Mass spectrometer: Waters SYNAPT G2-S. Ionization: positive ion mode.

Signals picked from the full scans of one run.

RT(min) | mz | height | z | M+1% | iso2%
19.79 | 441.2971 | 5.8e2 | - | - | -
19.79 | 516.5417 | 5.7e2 | - | - | -
19.79 | 543.1326 | 5.2e2 | - | - | -
19.79 | 431.3918 | 4.9e2 | - | - | -
19.79 | 223.0634 | 3.8e2 | - | - | -
19.79 | 435.3680 | 3.8e2 | - | - | -
19.79 | 493.3876 | 3.5e2 | - | - | -
19.79 | 302.7464 | 3.4e2 | - | - | -
19.85 | 341.3525 | 7.6e2 | - | - | -
19.85 | 607.3988 | 6.1e2 | - | - | -
19.85 | 193.1702 | 5.1e2 | - | - | -
19.85 | 773.5850 | 5.1e2 | - | - | -
19.85 | 269.2669 | 4.8e2 | - | - | -
19.85 | 222.1697 | 3.5e2 | - | - | -
19.91 | 707.1405 | 8.3e2 | - | - | -
19.91 | 193.1451 | 8.0e2 | - | - | -
19.91 | 283.0473 | 7.3e2 | - | - | -
19.91 | 270.2183 | 4.4e2 | - | - | -
19.91 | 251.0481 | 4.0e2 | - | - | -
19.91 | 323.2014 | 3.6e2 | - | - | -
19.91 | 591.3823 | 3.1e2 | - | - | -
19.99 | 707.1291 | 1.5e3 | - | - | -
19.99 | 250.1942 | 7.1e2 | - | - | -
19.99 | 125.1081 | 6.9e2 | - | - | -
19.99 | 632.1133 | 6.2e2 | - | - | -
19.99 | 277.1916 | 5.9e2 | - | - | -
19.99 | 813.6245 | 4.8e2 | - | - | -
19.99 | 436.6322 | 4.4e2 | - | - | -
19.99 | 841.6429 | 4.4e2 | - | - | -
19.99 | 292.1910 | 4.2e2 | - | - | -
19.99 | 649.4238 | 4.1e2 | - | - | -
19.99 | 262.1802 | 4.1e2 | - | - | -
19.99 | 281.1011 | 3.9e2 | - | - | -
19.99 | 717.5191 | 3.8e2 | - | - | -
19.99 | 274.1706 | 3.3e2 | - | - | -
20.05 | 349.1828 | 1.1e3 | - | - | -
20.05 | 706.1395 | 7.8e2 | - | - | -
20.05 | 848.7631 | 4.5e2 | - | - | -
20.05 | 810.7533 | 4.5e2 | - | - | -
20.05 | 417.0310 | 3.6e2 | - | - | -
